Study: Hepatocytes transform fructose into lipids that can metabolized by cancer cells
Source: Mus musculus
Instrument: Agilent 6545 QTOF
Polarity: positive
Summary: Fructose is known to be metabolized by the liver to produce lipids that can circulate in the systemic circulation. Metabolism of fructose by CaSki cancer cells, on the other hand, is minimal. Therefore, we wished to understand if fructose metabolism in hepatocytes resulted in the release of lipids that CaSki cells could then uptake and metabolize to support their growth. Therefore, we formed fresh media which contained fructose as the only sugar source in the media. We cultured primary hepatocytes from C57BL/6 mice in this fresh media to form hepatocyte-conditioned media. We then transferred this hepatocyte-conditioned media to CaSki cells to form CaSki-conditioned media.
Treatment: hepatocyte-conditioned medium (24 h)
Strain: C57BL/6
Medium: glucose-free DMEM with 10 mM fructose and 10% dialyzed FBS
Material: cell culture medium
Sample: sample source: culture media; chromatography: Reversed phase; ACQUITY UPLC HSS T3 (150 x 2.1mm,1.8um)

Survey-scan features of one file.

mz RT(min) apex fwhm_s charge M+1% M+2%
1082.3 22.89 1.2e3 5 1 90 -
1054.3 22.89 9.2e2 5 - - -
920.8 23.15 6.2e2 4 1 60 -
1156.3 23.16 1.1e3 5 1 92 -
1128.3 23.17 7.3e2 5 1 105 -
1155.3 23.18 9.3e2 5 - - -
752.7 23.19 8.2e2 6 1 54 -
283.3 23.19 8.1e2 7 - - -
705.6 23.23 6.2e2 6 - - -
283.3 23.36 9.7e2 20 - - -
1229.3 23.39 8.2e2 5 1 117 -
872.8 23.44 8.2e2 6 1 65 -
1303.4 23.59 6.8e2 5 - - -
1304.4 23.60 8.9e2 4 1 102 -
283.3 23.62 9.1e2 5 - - -
849.8 23.68 1.0e3 2 1 49 -
1143.0 23.68 9.7e2 4 1 82 29
892.8 23.69 7.3e2 6 1 65 -
822.8 23.70 1.5e3 6 1 70 -
827.7 23.70 6.4e2 6 1 55 -
918.8 23.71 1.1e3 6 1 57 -
853.7 23.71 1.0e3 5 1 61 -
283.3 23.72 1.0e3 5 - - -
848.8 23.72 2.0e3 5 1 71 -
874.8 23.73 1.9e3 5 1 70 27
879.7 23.73 8.1e2 5 1 81 -
944.9 23.74 8.9e2 5 1 75 -
283.3 23.78 8.8e2 3 - - -
283.3 23.83 9.2e2 3 - - -
283.3 23.88 8.6e2 2 - - -
283.3 23.94 1.0e3 3 - - -
283.3 23.97 9.8e2 3 - - -
920.9 24.00 1.4e3 4 1 61 24
881.8 24.00 9.9e2 5 1 55 -
824.8 24.00 6.8e2 6 1 56 -
850.8 24.01 2.3e3 5 1 63 23
855.7 24.01 8.7e2 5 1 54 -
515.4 24.01 6.4e2 8 - - -
876.8 24.01 2.6e3 5 1 69 26
946.9 24.02 1.3e3 5 1 69 28
283.3 24.02 8.1e2 2 - - -
902.8 24.03 8.8e2 5 1 80 -
714.6 24.08 1.4e3 4 1 59 -
369.4 24.09 9.2e2 5 - - -
515.4 24.17 8.9e2 19 - - -
283.3 24.26 1.2e3 7 - - -
690.6 24.28 8.2e3 4 1 48 12
369.4 24.28 6.9e3 4 1 30 -
695.6 24.28 1.4e3 4 1 46 -
948.9 24.28 6.9e2 5 1 61 -
878.8 24.29 1.1e3 5 1 58 -
904.8 24.30 6.5e2 5 1 79 -
283.3 24.37 9.5e2 3 - - -
515.4 24.42 9.3e2 13 1 38 -
283.3 24.45 1.1e3 4 - - -
640.6 24.48 7.7e2 4 1 47 -
369.4 24.50 8.5e3 5 1 29 -
666.6 24.50 4.9e3 4 1 49 15
671.6 24.50 9.4e2 5 1 50 -
693.6 24.53 8.4e2 4 - - -
692.6 24.54 1.1e3 5 - - -
283.3 24.57 9.2e2 3 - - -
515.4 24.64 1.0e3 6 - - -
283.3 24.67 1.1e3 7 - - -
515.4 24.72 1.0e3 4 - - -
283.3 24.76 1.3e3 4 - - -
1324.2 24.79 1.1e3 4 1 85 -
371.3 24.79 8.8e2 2 - - -
668.6 24.81 9.7e3 5 1 47 11
1020.0 24.81 8.8e2 4 1 89 -
369.4 24.82 2.8e4 5 1 26 -
1298.2 24.84 7.0e2 4 1 89 -
642.6 24.85 9.7e2 5 - - -
283.3 24.87 1.5e3 6 - - -
515.4 24.88 9.8e2 8 - - -
283.3 24.94 1.4e3 17 - - -
515.4 24.95 1.4e3 9 - - -
239.2 25.00 6.6e2 19 - - -
369.4 25.14 8.4e2 6 - - -
765.6 25.21 6.0e2 29 - - -
515.4 25.23 1.6e3 43 - - -
239.2 25.23 6.0e2 13 - - -
890.9 25.28 2.6e3 5 1 54 24
529.4 25.28 7.2e2 47 - - -
283.3 25.37 1.2e3 29 - - -
529.4 25.78 7.1e2 31 - - -
283.3 25.81 9.7e2 4 - - -
283.3 25.90 9.9e2 4 - - -
283.3 25.96 8.4e2 2 - - -
283.3 26.09 9.8e2 5 - - -
515.4 26.15 1.1e3 6 - - -
529.4 26.25 7.3e2 32 - - -
283.3 26.25 9.7e2 12 - - -
515.4 26.27 1.1e3 4 - - -
515.4 26.35 1.4e3 10 - - -
283.3 26.54 8.4e2 4 - - -
283.3 26.77 1.0e3 14 - - -
515.4 26.83 1.1e3 9 - - -
283.3 26.85 8.5e2 7 - - -
